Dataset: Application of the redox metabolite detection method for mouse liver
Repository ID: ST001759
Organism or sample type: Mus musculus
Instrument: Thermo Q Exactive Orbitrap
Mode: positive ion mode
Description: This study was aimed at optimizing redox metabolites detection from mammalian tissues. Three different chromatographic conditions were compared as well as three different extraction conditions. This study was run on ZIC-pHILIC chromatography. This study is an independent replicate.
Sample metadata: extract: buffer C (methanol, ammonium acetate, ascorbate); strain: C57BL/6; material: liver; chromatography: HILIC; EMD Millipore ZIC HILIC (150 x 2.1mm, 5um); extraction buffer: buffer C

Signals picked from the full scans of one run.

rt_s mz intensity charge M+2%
320 404.236 2.6e4 - -
321 244.111 1.3e5 - -
321 200.054 1.1e5 - -
321 193.144 9.4e4 - -
321 228.098 8.7e4 - -
321 211.169 4.1e4 - -
321 170.165 3.4e4 - -
321 712.643 3.2e4 - -
321 138.091 3.2e4 - -
321 121.028 3.1e4 - -
321 439.381 3.0e4 - -
321 240.180 2.8e4 - -
321 759.221 2.6e4 - -
322 112.051 1.0e5 - -
322 182.190 4.0e4 - -
322 356.222 3.1e4 - -
322 247.227 3.1e4 - -
322 685.202 2.8e4 - -
324 178.086 9.2e4 - -
324 200.128 5.4e4 - -
324 364.136 4.8e4 - -
324 159.149 3.2e4 - -
324 337.144 3.1e4 - -
324 74.060 3.0e4 - -
326 160.025 4.4e4 - -
326 600.468 3.2e4 - -
326 510.311 2.9e4 - -
327 268.140 1.5e5 - -
327 115.095 6.4e4 - -
327 521.381 5.2e4 - -
327 132.096 4.6e4 - -
327 192.066 4.1e4 - -
327 444.308 3.8e4 - -
327 509.323 3.0e4 - -
327 346.310 2.9e4 - -
327 136.076 2.8e4 - -
327 186.185 2.7e4 - -
327 125.096 2.7e4 - -
329 263.168 1.3e5 - -
329 256.097 6.9e4 - -
329 493.350 5.1e4 - -
329 117.139 4.2e4 - -
329 654.565 3.1e4 - -
330 216.058 7.2e4 - -
330 146.106 5.3e4 - -
330 144.148 3.2e4 - -
330 81.045 3.0e4 - -
330 426.210 2.8e4 - -
330 280.162 2.7e4 - -
330 478.389 2.5e4 - -
332 209.092 1.2e5 - -
332 132.107 6.4e4 - -
332 202.155 5.5e4 - -
332 261.121 5.4e4 - -
332 273.253 3.5e4 - -
332 128.071 3.1e4 - -
332 338.341 2.7e4 - -
332 287.221 2.5e4 - -
333 144.108 1.1e5 - -
333 74.099 5.3e4 - -
333 233.174 3.4e4 - -
333 194.175 2.6e4 - -
335 145.099 6.7e4 - -
335 630.493 5.6e4 - -
335 146.165 5.5e4 - -
335 329.142 5.0e4 - -
335 602.462 4.1e4 - -
336 217.068 1.4e5 - -
336 144.107 6.9e4 - -
336 132.097 6.5e4 - -
336 321.042 4.9e4 - -
336 169.122 3.7e4 - -
336 261.043 3.1e4 - -
336 280.105 3.0e4 - -
336 823.756 2.9e4 - -
338 215.158 5.2e4 - -
338 259.103 4.4e4 - -
338 278.269 3.3e4 - -
338 228.207 3.2e4 - -
338 281.086 2.4e4 - -
339 176.066 2.7e5 - -
339 219.170 4.2e4 - -
339 133.099 4.1e4 - -
339 233.158 3.8e4 - -
339 123.117 2.4e4 - -
341 115.123 4.9e4 - -
341 304.248 4.9e4 - -
341 811.602 3.9e4 - -
341 489.360 3.9e4 - -
341 496.340 3.8e4 - -
341 689.157 3.6e4 - -
341 260.185 3.2e4 - -
341 342.169 2.9e4 - -
341 756.551 2.9e4 - -
341 285.200 2.7e4 - -
342 339.264 1.2e5 - -
342 168.077 1.2e5 - -
342 174.112 5.1e4 - -
342 246.170 3.6e4 - -
342 155.081 3.0e4 - -
342 464.144 2.5e4 - -
344 162.998 3.6e4 - -
344 173.092 3.4e4 - -
344 177.055 2.8e4 - -
345 688.155 1.5e5 - -
345 313.143 1.1e5 - -
345 427.108 7.9e4 - -
345 116.071 7.8e4 - -
345 614.483 4.5e4 - -
345 277.237 2.6e4 - -
347 159.138 3.7e4 - -
347 172.141 3.2e4 - -
347 418.119 3.1e4 - -
348 205.120 2.3e5 - -
348 186.112 1.5e5 - -
348 251.185 1.3e5 - -
348 76.076 1.0e5 - -
348 204.198 8.9e4 - -
350 202.119 2.8e5 - -
350 204.046 2.1e5 - -
350 342.177 1.4e5 - -
350 204.105 8.0e4 - -
350 400.305 6.7e4 - -
350 127.061 4.9e4 - -
350 476.322 4.4e4 - -
350 220.182 4.2e4 - -
350 180.077 4.1e4 - -
351 145.050 2.5e5 - -
351 204.142 1.0e5 - -
351 204.156 1.0e5 - -
351 205.086 7.6e4 - -
351 181.028 6.2e4 - -
351 234.185 5.8e4 - -
353 193.155 1.2e5 - -
353 233.113 1.1e5 - -
353 232.129 8.4e4 - -
353 282.221 7.2e4 - -
353 157.061 5.7e4 - -
353 304.175 5.4e4 - -
354 309.041 3.1e5 - -
354 432.087 2.4e5 - -
354 241.079 1.7e5 - -
354 455.163 1.7e5 - -
354 184.060 1.5e5 - -
354 207.080 1.3e5 - -
354 156.077 1.1e5 - -
354 319.140 9.7e4 - -
354 264.155 9.2e4 - -
354 101.096 8.0e4 - -
354 399.346 7.1e4 - -
354 220.069 6.2e4 - -
354 152.082 5.6e4 - -
356 130.086 2.8e5 - -
356 188.092 1.5e5 - -
356 270.085 1.4e5 - -
356 207.130 1.1e5 - -
356 374.063 1.0e5 - -
356 199.085 7.2e4 - -
356 110.071 6.8e4 - -
357 332.096 2.6e5 - -
357 200.184 1.0e5 - -
357 380.337 8.0e4 - -
358 204.043 1.8e5 - -
358 100.112 1.6e5 - -
358 852.177 1.3e5 - -
358 664.461 1.1e5 - -
360 315.149 1.6e5 - -
360 408.149 1.4e5 - -
360 102.091 1.2e5 - -
360 292.066 9.5e4 - -
360 372.065 9.0e4 - -
360 576.127 8.8e4 - -
361 532.385 1.3e5 - -
361 395.043 1.0e5 - -
361 171.100 9.2e4 - -
363 119.093 2.3e5 - -
363 92.110 1.0e5 - -
363 403.305 1.0e5 - -
363 137.038 9.8e4 - -
363 329.025 9.2e4 - -
363 121.040 8.6e4 - -
363 424.363 7.9e4 - -
364 195.102 9.4e4 - -
364 325.143 9.2e4 - -
364 288.191 7.7e4 - -
366 497.133 1.8e5 - -
366 192.050 1.7e5 - -
366 415.042 1.3e5 - -
366 291.252 6.6e4 - -
369 473.177 2.2e5 - -
369 479.149 1.6e5 - -
370 415.211 1.0e5 - -
370 143.082 9.7e4 - -
370 194.022 9.7e4 - -
370 350.326 8.7e4 - -
370 761.587 7.6e4 - -
372 104.053 2.5e5 - -
372 84.044 2.0e5 - -
372 249.061 1.7e5 - -
372 176.139 1.3e5 - -
372 526.431 9.3e4 - -
372 113.060 7.0e4 - -
372 448.350 4.9e4 - -
373 129.066 3.2e5 - -
373 227.043 2.6e5 - -
373 146.060 1.7e5 - -
373 147.076 1.3e5 - -
373 365.228 1.1e5 - -
373 394.353 9.7e4 - -
373 102.055 9.6e4 - -
373 444.332 8.0e4 - -
375 161.092 1.0e5 - -
375 460.269 7.4e4 - -
375 249.146 6.6e4 - -
375 177.091 4.5e4 - -
376 171.076 3.0e5 - -
376 170.970 1.1e5 - -
376 227.079 9.8e4 - -
376 434.334 8.6e4 - -
376 205.086 7.7e4 - -
376 144.081 6.7e4 - -
376 904.829 5.9e4 - -
378 159.092 1.0e5 - -
378 252.997 1.0e5 - -
378 243.053 9.7e4 - -
378 192.138 6.5e4 - -
378 156.138 5.8e4 - -
378 327.253 5.7e4 - -
378 166.098 5.5e4 - -
378 878.812 4.2e4 - -
378 355.284 3.9e4 - -
378 322.259 3.5e4 - -
379 173.165 6.0e4 - -
379 684.202 4.5e4 - -
379 354.124 4.3e4 - -
379 903.818 3.6e4 - -
381 318.191 6.6e4 - -
381 656.581 5.1e4 - -
381 628.550 5.1e4 - -
381 312.362 4.8e4 - -
381 308.279 3.7e4 - -
381 168.123 2.5e4 - -
382 288.144 4.5e4 - -
382 338.341 2.8e4 - -
382 600.467 2.5e4 - -
385 250.086 8.2e4 - -
385 114.055 5.2e4 - -
385 752.514 2.4e4 - -
387 316.175 1.5e5 - -
387 176.128 9.8e4 - -
387 144.927 9.5e4 - -
387 163.075 7.7e4 - -
387 362.218 7.1e4 - -
387 129.139 4.9e4 - -
387 810.598 4.1e4 - -
387 306.300 3.9e4 - -
387 537.355 3.7e4 - -
387 509.324 3.1e4 - -
387 159.157 3.0e4 - -
387 665.465 2.9e4 - -
387 238.180 2.7e4 - -
387 191.111 2.7e4 - -
388 128.954 3.0e5 - -
388 295.128 2.0e5 - -
388 319.136 1.6e5 - -
388 201.087 1.4e5 - -
388 218.113 1.4e5 - -
388 465.377 7.0e4 - -
388 342.212 4.9e4 - -
388 146.081 4.0e4 - -
388 580.323 3.9e4 - -
388 430.570 3.6e4 - -
388 140.059 3.5e4 - -
388 601.522 3.2e4 - -
388 226.097 3.0e4 - -
388 444.308 2.8e4 - -
390 364.136 3.8e4 - -
390 267.155 2.7e4 - -
390 173.154 2.7e4 - -
391 186.076 6.1e4 - -
391 298.347 4.8e4 - -
391 116.107 3.5e4 - -
391 333.300 3.4e4 - -
391 220.133 2.8e4 - -
393 291.253 3.8e4 - -
393 306.191 3.6e4 - -
393 408.368 3.3e4 - -
393 296.132 2.7e4 - -
394 838.163 3.1e5 1 14
394 244.093 2.3e5 - -
394 266.074 1.6e5 - -
394 204.087 1.6e5 - -
394 111.055 1.2e5 - -
394 237.196 9.2e4 - -
394 138.051 6.2e4 - -
394 159.076 6.1e4 - -
394 148.025 5.8e4 - -
394 860.143 4.8e4 - -
394 117.102 4.5e4 - -
394 282.048 4.3e4 - -
394 158.058 3.9e4 - -
394 173.092 3.7e4 - -
394 355.116 3.6e4 - -
394 358.201 2.9e4 - -
394 808.580 2.6e4 - -
394 157.054 2.5e4 - -
394 445.120 2.5e4 - -
396 112.051 2.2e5 - -
396 191.103 1.9e5 - -
396 196.980 7.7e4 - -
396 222.097 6.8e4 - -
396 162.112 6.3e4 - -
396 142.086 3.1e4 - -
396 378.358 2.9e4 - -
396 752.514 2.6e4 - -
396 612.182 2.6e4 - -
396 177.091 2.6e4 - -
396 377.326 2.5e4 - -
397 275.159 5.4e4 - -
397 340.972 5.0e4 - -
397 178.123 4.7e4 - -
397 170.165 4.2e4 - -
397 930.846 4.0e4 - -
397 602.126 3.9e4 - -
397 237.170 3.1e4 - -
397 143.107 3.0e4 - -
397 294.181 2.9e4 - -
399 245.161 1.6e5 - -
399 226.180 7.2e4 - -
399 144.138 5.9e4 - -
399 213.084 4.1e4 - -
399 208.191 3.7e4 - -
399 557.246 3.0e4 - -
399 157.134 2.9e4 - -
399 247.227 2.5e4 - -
400 205.118 2.3e5 - -
400 322.187 7.0e4 - -
400 408.273 6.6e4 - -
400 261.121 5.6e4 - -
400 229.154 5.0e4 - -
400 269.113 4.8e4 - -
400 352.123 3.9e4 - -
400 217.068 3.6e4 - -
400 190.972 3.5e4 - -
400 425.364 3.3e4 - -
400 278.269 3.2e4 - -
402 902.815 5.3e4 - -
402 244.191 4.3e4 - -
402 305.303 3.7e4 - -
402 220.133 2.8e4 - -
402 336.105 2.8e4 - -
402 180.159 2.6e4 - -
402 135.081 2.4e4 - -
403 174.998 2.6e5 - -
403 224.113 7.3e4 - -
403 451.007 7.2e4 - -
403 246.095 5.0e4 - -
403 360.201 4.3e4 - -
403 195.061 2.8e4 - -
405 197.005 1.5e5 - -
405 367.143 1.2e5 - -
405 267.058 6.9e4 - -
405 220.118 5.1e4 - -
405 306.118 3.3e4 - -
405 226.097 3.1e4 - -
407 187.108 1.4e5 - -
407 153.041 7.0e4 - -
407 283.126 5.1e4 - -
407 292.175 3.7e4 - -
407 252.159 3.3e4 - -
407 115.075 3.3e4 - -
407 211.169 3.2e4 - -
408 185.165 5.8e4 - -
408 125.096 2.5e4 - -
410 175.023 2.5e5 - -
410 157.170 3.6e4 - -
411 282.119 2.9e5 - -
411 282.083 1.0e5 - -
411 218.987 7.4e4 - -
411 314.160 3.8e4 - -
411 194.175 3.4e4 - -
411 212.979 2.8e4 - -
411 244.933 2.4e4 - -
413 260.053 4.0e4 - -
413 280.162 3.1e4 - -
413 251.070 2.5e4 - -
414 188.103 4.9e4 - -
414 190.997 3.0e4 - -
416 188.128 2.3e5 - -
416 158.045 1.9e5 - -
416 197.053 9.9e4 - -
416 573.492 7.4e4 - -
416 230.006 4.9e4 - -
416 198.113 3.9e4 - -
416 332.999 3.5e4 - -
416 244.111 3.5e4 - -
416 104.067 3.2e4 - -
416 138.091 2.9e4 - -
416 300.202 2.8e4 - -
416 197.154 2.6e4 - -
